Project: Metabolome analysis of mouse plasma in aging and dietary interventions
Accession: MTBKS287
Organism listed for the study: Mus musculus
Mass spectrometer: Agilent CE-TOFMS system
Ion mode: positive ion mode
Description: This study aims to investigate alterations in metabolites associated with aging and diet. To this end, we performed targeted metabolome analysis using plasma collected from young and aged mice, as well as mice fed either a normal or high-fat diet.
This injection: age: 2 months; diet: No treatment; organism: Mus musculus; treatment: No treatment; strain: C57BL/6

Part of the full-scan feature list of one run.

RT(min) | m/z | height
39.16 | 68.997 | 5.5e3
39.18 | 134.997 | 5.2e3
39.18 | 151.090 | 4.5e3
39.19 | 116.996 | 5.1e3
39.21 | 66.728 | 3.8e3
39.24 | 66.559 | 4.7e3
39.25 | 64.984 | 2.5e3
39.28 | 66.851 | 3.3e3
39.28 | 66.983 | 3.1e3
39.32 | 68.023 | 3.9e3
39.34 | 97.202 | 4.0e3
39.34 | 297.245 | 2.6e3
39.35 | 267.234 | 2.6e3
39.36 | 162.990 | 5.1e3
39.38 | 66.314 | 6.4e3
39.38 | 66.662 | 4.0e3
39.38 | 182.038 | 2.5e3
39.42 | 66.681 | 4.4e3
39.42 | 68.023 | 4.3e3
39.42 | 66.747 | 3.9e3
39.45 | 65.742 | 1.4e4
39.47 | 68.017 | 4.0e3
39.47 | 297.238 | 2.7e3
39.48 | 66.028 | 8.5e3
39.48 | 183.211 | 2.6e3
39.49 | 425.219 | 7.0e3
39.50 | 487.366 | 3.1e3
39.56 | 116.986 | 4.4e3
39.57 | 162.995 | 3.4e3
39.57 | 87.080 | 2.9e3
39.59 | 311.260 | 4.3e3
39.65 | 66.893 | 3.2e3
39.65 | 67.275 | 2.7e3
39.66 | 68.018 | 4.0e3
39.67 | 65.949 | 9.1e3
39.67 | 66.832 | 3.6e3
39.67 | 67.502 | 2.5e3
39.69 | 66.253 | 7.6e3
39.71 | 116.996 | 5.4e3
39.76 | 66.160 | 1.2e4
39.76 | 66.488 | 5.3e3
39.76 | 67.166 | 3.3e3
39.77 | 116.986 | 4.5e3
39.77 | 66.822 | 3.5e3
39.77 | 162.995 | 3.1e3
39.77 | 67.313 | 2.5e3
39.79 | 68.017 | 4.4e3
39.80 | 182.032 | 3.3e3
39.84 | 107.069 | 3.6e3
39.85 | 66.521 | 5.2e3
39.88 | 68.022 | 4.0e3
39.89 | 311.254 | 4.4e3
39.90 | 425.213 | 6.6e3
39.90 | 83.149 | 3.0e3
39.90 | 182.038 | 2.8e3
39.91 | 297.239 | 2.7e3
39.92 | 66.695 | 4.1e3
39.94 | 162.990 | 4.3e3
39.95 | 67.233 | 2.8e3
39.96 | 66.606 | 4.3e3
39.97 | 135.002 | 6.3e3
40.00 | 66.634 | 4.4e3
40.02 | 67.162 | 3.2e3
40.05 | 425.219 | 7.1e3
40.06 | 267.228 | 2.5e3
40.07 | 65.911 | 9.6e3
40.07 | 117.010 | 2.9e3
40.07 | 67.266 | 2.7e3
40.09 | 385.291 | 2.5e3
40.10 | 65.869 | 1.0e4
40.10 | 66.634 | 4.3e3
40.10 | 107.072 | 4.1e3
40.10 | 68.071 | 2.4e3
40.12 | 66.024 | 8.4e3
40.12 | 97.202 | 2.4e3
40.14 | 65.972 | 8.6e3
40.15 | 66.206 | 9.4e3
40.15 | 51.106 | 2.5e3
40.16 | 64.018 | 4.9e3
40.16 | 67.162 | 3.3e3
40.18 | 162.991 | 4.6e3
40.19 | 66.530 | 5.2e3
40.21 | 65.996 | 8.3e3
40.22 | 66.502 | 5.1e3
40.27 | 87.080 | 2.6e3
40.28 | 67.025 | 3.1e3
40.30 | 135.002 | 5.0e3
40.32 | 297.239 | 2.9e3
40.35 | 68.017 | 3.8e3
40.35 | 66.935 | 3.3e3
40.35 | 117.010 | 2.7e3
40.36 | 66.719 | 3.8e3
40.37 | 65.864 | 1.0e4
40.39 | 67.001 | 3.0e3
40.41 | 65.752 | 1.3e4
40.41 | 62.045 | 6.2e3
40.41 | 385.291 | 2.7e3
40.44 | 195.134 | 4.7e3
40.45 | 93.074 | 9.2e3
40.45 | 68.022 | 3.6e3
40.45 | 83.149 | 3.0e3
40.45 | 68.080 | 2.7e3
40.47 | 121.074 | 2.0e4
40.47 | 311.254 | 5.5e3
40.47 | 182.089 | 3.5e3
40.49 | 83.023 | 2.1e4
40.50 | 66.024 | 7.9e3
40.51 | 160.110 | 3.3e3
40.51 | 182.038 | 2.7e3
40.54 | 66.465 | 5.2e3
40.55 | 66.822 | 3.4e3
40.58 | 68.016 | 3.9e3
40.60 | 66.803 | 3.5e3
40.61 | 297.245 | 2.7e3
40.62 | 93.065 | 4.7e3
40.65 | 66.180 | 1.2e4
40.65 | 93.087 | 5.4e3
40.66 | 67.025 | 3.2e3
40.66 | 67.266 | 2.6e3
40.67 | 66.028 | 8.6e3
40.68 | 68.020 | 3.7e3
40.68 | 68.073 | 2.6e3
40.71 | 134.997 | 6.0e3
40.71 | 151.090 | 4.3e3
40.71 | 162.996 | 4.1e3
40.74 | 66.465 | 5.1e3
40.74 | 66.484 | 5.0e3
40.76 | 182.033 | 3.1e3
40.76 | 51.106 | 2.6e3
40.77 | 66.804 | 3.7e3
40.79 | 65.818 | 1.2e4
40.79 | 68.016 | 3.8e3
40.79 | 66.912 | 3.3e3
40.81 | 93.092 | 4.8e3
40.81 | 67.030 | 3.2e3
40.82 | 66.160 | 1.2e4
40.84 | 64.980 | 2.8e3
40.85 | 66.530 | 4.9e3
40.86 | 66.230 | 7.7e3
40.86 | 385.290 | 2.4e3
40.87 | 66.024 | 8.5e3
40.88 | 66.314 | 6.7e3
40.88 | 67.332 | 2.5e3
40.91 | 65.996 | 8.5e3
40.91 | 67.002 | 2.9e3
40.94 | 135.002 | 5.5e3
40.95 | 66.230 | 8.1e3
40.95 | 116.986 | 4.3e3
40.97 | 68.021 | 4.3e3
40.98 | 107.069 | 3.7e3
40.99 | 66.427 | 5.5e3
40.99 | 66.709 | 3.9e3
40.99 | 74.135 | 2.8e3
40.99 | 297.245 | 2.6e3
41.07 | 66.024 | 8.4e3
41.10 | 311.261 | 4.0e3
41.11 | 116.996 | 6.3e3
41.11 | 162.990 | 4.5e3
41.11 | 68.024 | 4.1e3
41.12 | 385.291 | 2.7e3
41.14 | 167.019 | 2.4e4
41.14 | 65.930 | 9.5e3
41.14 | 162.995 | 4.0e3
41.15 | 153.030 | 7.6e3
41.15 | 97.211 | 3.3e3
41.17 | 182.033 | 3.0e3
41.21 | 297.245 | 2.6e3
41.22 | 66.578 | 4.4e3
41.24 | 66.785 | 3.7e3
41.26 | 83.149 | 2.7e3
41.28 | 65.514 | 2.4e4
41.29 | 66.276 | 7.2e3
41.30 | 116.996 | 5.7e3
41.30 | 111.991 | 2.5e3
41.31 | 66.709 | 3.8e3
41.34 | 65.696 | 1.5e4
41.34 | 67.209 | 2.9e3
41.35 | 66.643 | 4.3e3
41.36 | 134.997 | 4.9e3
41.37 | 66.159 | 1.2e4
41.37 | 162.990 | 3.8e3
41.37 | 66.738 | 3.8e3
41.37 | 87.081 | 2.6e3
41.41 | 68.998 | 6.0e3
41.44 | 97.216 | 4.8e3
41.44 | 87.042 | 3.9e3
41.45 | 84.077 | 2.4e3
41.46 | 66.230 | 8.3e3
41.46 | 51.106 | 2.6e3
41.47 | 66.296 | 6.9e3
41.47 | 425.213 | 6.7e3
41.47 | 67.294 | 2.6e3
41.47 | 267.235 | 2.6e3
41.52 | 65.911 | 9.7e3
41.54 | 135.002 | 8.0e3
41.55 | 162.995 | 3.7e3
41.55 | 385.291 | 2.5e3
41.57 | 87.080 | 2.6e3
41.58 | 297.239 | 2.7e3
41.59 | 183.211 | 2.5e3
41.60 | 74.135 | 2.7e3
41.65 | 167.019 | 1.9e4
41.67 | 66.813 | 3.7e3
41.67 | 83.149 | 2.8e3
41.69 | 111.991 | 2.8e3
41.70 | 133.035 | 8.0e3
41.70 | 134.997 | 7.9e3
41.70 | 162.991 | 5.6e3
41.70 | 84.962 | 4.4e3
41.70 | 111.995 | 2.5e3
41.71 | 182.033 | 3.7e3
41.72 | 97.173 | 3.6e3
41.74 | 425.219 | 6.6e3
41.75 | 68.020 | 4.1e3
41.75 | 67.162 | 3.6e3
41.76 | 66.418 | 5.8e3
41.76 | 67.365 | 2.5e3
41.77 | 67.308 | 2.6e3
41.79 | 116.986 | 4.5e3
41.79 | 162.995 | 3.0e3
41.79 | 117.010 | 3.0e3
41.79 | 258.110 | 2.8e3
41.81 | 83.149 | 2.8e3
41.82 | 107.069 | 3.9e3
41.84 | 66.024 | 8.7e3
41.86 | 87.081 | 2.7e3
41.87 | 51.105 | 2.7e3
41.89 | 197.224 | 2.4e3
41.95 | 68.015 | 3.5e3
41.97 | 134.997 | 5.7e3
41.97 | 66.832 | 3.5e3
41.99 | 67.021 | 3.4e3
41.99 | 67.181 | 3.2e3
42.00 | 65.686 | 1.6e4
42.00 | 117.010 | 2.7e3
42.01 | 385.298 | 2.5e3
42.04 | 182.038 | 2.8e3
42.05 | 66.160 | 1.3e4
42.05 | 65.934 | 9.3e3
42.05 | 66.286 | 7.2e3
42.09 | 66.371 | 5.9e3
42.10 | 66.314 | 6.7e3
42.11 | 83.149 | 2.9e3
42.12 | 135.002 | 5.2e3
42.14 | 385.291 | 2.6e3
42.15 | 182.033 | 3.2e3
42.19 | 66.181 | 1.2e4
42.20 | 425.220 | 6.5e3
42.20 | 67.191 | 3.2e3
42.20 | 87.080 | 2.5e3
42.22 | 66.230 | 8.4e3
42.25 | 66.024 | 8.6e3
42.25 | 68.018 | 3.9e3
42.25 | 67.242 | 2.7e3
42.25 | 67.342 | 2.4e3
42.26 | 66.159 | 1.2e4
42.26 | 66.907 | 3.1e3
42.27 | 177.011 | 1.1e4
42.27 | 195.039 | 1.1e4
42.27 | 112.027 | 9.8e3
42.27 | 161.031 | 3.7e3
42.28 | 65.752 | 1.3e4
42.28 | 93.019 | 6.2e3
42.28 | 66.888 | 3.1e3
42.29 | 251.109 | 3.1e3
42.30 | 269.058 | 1.0e4
42.32 | 253.078 | 4.4e3
42.34 | 97.172 | 7.1e3
42.36 | 66.738 | 3.8e3
42.36 | 67.166 | 3.2e3
42.36 | 67.021 | 3.1e3
42.37 | 214.107 | 2.9e3
42.38 | 179.074 | 5.3e3
42.38 | 171.091 | 2.6e3
42.38 | 51.106 | 2.5e3
42.39 | 66.315 | 6.5e3
42.39 | 179.079 | 5.0e3
42.41 | 151.067 | 3.8e3
42.42 | 644.012 | 9.1e3
42.42 | 66.206 | 9.1e3
42.42 | 310.237 | 4.7e3
42.42 | 297.245 | 4.1e3
42.44 | 311.254 | 7.9e3
42.44 | 107.069 | 4.1e3
42.46 | 212.064 | 5.3e3
42.46 | 385.298 | 2.6e3
42.47 | 150.064 | 2.0e4
42.47 | 197.086 | 6.0e3
42.48 | 151.095 | 4.3e3
42.48 | 66.700 | 3.7e3
42.48 | 68.020 | 3.6e3
42.48 | 426.219 | 3.5e3
42.49 | 229.070 | 9.7e3
42.49 | 457.353 | 3.2e3
42.49 | 249.077 | 3.0e3
42.51 | 385.291 | 2.9e3
42.52 | 355.281 | 7.6e3
42.54 | 150.068 | 2.0e4
42.54 | 425.219 | 1.4e4
42.54 | 204.577 | 7.2e3
42.54 | 150.564 | 4.7e3
42.54 | 158.160 | 4.1e3
42.54 | 158.198 | 2.6e3
42.55 | 160.052 | 2.8e3
42.55 | 173.072 | 2.5e3
42.56 | 115.365 | 3.4e3
42.58 | 65.537 | 2.1e4
42.59 | 67.167 | 2.8e3
42.61 | 150.064 | 1.9e4
42.61 | 194.072 | 5.7e3
42.61 | 174.536 | 2.8e3
42.62 | 202.061 | 2.1e4
42.62 | 248.086 | 1.0e4
42.62 | 112.027 | 6.7e3
42.62 | 292.099 | 5.3e3
42.62 | 240.098 | 5.2e3
42.62 | 66.615 | 3.8e3
42.62 | 205.072 | 2.6e3
42.64 | 66.681 | 3.5e3
42.65 | 93.279 | 1.5e4
42.65 | 207.089 | 1.2e4
42.65 | 65.968 | 7.6e3
42.65 | 187.108 | 5.3e3
42.65 | 195.062 | 4.2e3
42.65 | 112.068 | 2.6e3
42.66 | 75.155 | 5.5e3
42.66 | 284.101 | 3.2e3
42.66 | 67.025 | 2.6e3
42.69 | 355.287 | 6.9e3
42.69 | 66.328 | 5.6e3
42.70 | 131.012 | 1.6e4
42.70 | 126.021 | 1.3e4
42.70 | 207.084 | 1.1e4
42.70 | 76.049 | 9.2e3
42.70 | 115.341 | 4.2e3
42.70 | 66.738 | 3.2e3
42.70 | 217.090 | 2.6e3
42.71 | 89.060 | 1.4e4
42.71 | 93.349 | 9.2e3
42.71 | 283.092 | 6.7e3
42.71 | 126.075 | 5.2e3
42.71 | 336.105 | 4.8e3
42.71 | 239.081 | 2.9e3
42.71 | 93.851 | 2.7e3
42.72 | 95.060 | 1.1e4
42.72 | 66.305 | 6.1e3
42.72 | 66.375 | 5.2e3
42.72 | 371.112 | 3.8e3
42.72 | 93.706 | 3.5e3
42.72 | 256.106 | 2.5e3
42.74 | 159.055 | 1.1e4
42.74 | 149.118 | 8.4e3
42.74 | 117.043 | 5.7e3
42.74 | 193.090 | 2.7e3
42.75 | 103.039 | 6.6e3
42.75 | 288.077 | 4.0e3
42.75 | 246.572 | 2.7e3
42.77 | 163.063 | 1.0e4
42.77 | 487.366 | 3.5e3
42.77 | 238.083 | 3.3e3
42.77 | 289.094 | 2.5e3
42.79 | 163.126 | 3.2e3
42.80 | 68.023 | 2.9e3
42.81 | 97.032 | 5.1e3
42.81 | 151.091 | 4.4e3
42.81 | 336.098 | 4.2e3
42.81 | 59.050 | 3.4e3
42.81 | 317.086 | 2.7e3
42.82 | 255.109 | 1.5e4
42.82 | 107.072 | 4.7e3
42.82 | 68.016 | 3.2e3
42.85 | 66.681 | 3.9e3
42.86 | 55.038 | 8.0e3
42.87 | 198.098 | 1.2e4
42.87 | 487.358 | 3.2e3
42.89 | 127.039 | 1.8e4
42.89 | 197.078 | 4.3e3
42.89 | 385.284 | 3.4e3
42.89 | 352.590 | 3.0e3
42.89 | 115.409 | 3.0e3
42.90 | 85.028 | 2.3e4
42.90 | 325.113 | 2.0e4
42.90 | 201.569 | 2.5e3
42.91 | 380.112 | 1.2e4
42.91 | 246.072 | 8.8e3
42.91 | 209.560 | 5.9e3
42.91 | 290.078 | 5.6e3
42.91 | 292.093 | 5.2e3
42.91 | 372.121 | 4.8e3
42.91 | 107.069 | 4.8e3
42.91 | 112.028 | 4.8e3
42.91 | 282.091 | 4.5e3
42.91 | 298.082 | 4.4e3
42.91 | 336.105 | 4.4e3
42.91 | 398.113 | 4.1e3
42.91 | 387.611 | 3.4e3
42.91 | 97.202 | 3.4e3
42.92 | 150.064 | 9.4e3
42.92 | 384.123 | 4.8e3
42.94 | 413.323 | 3.9e3
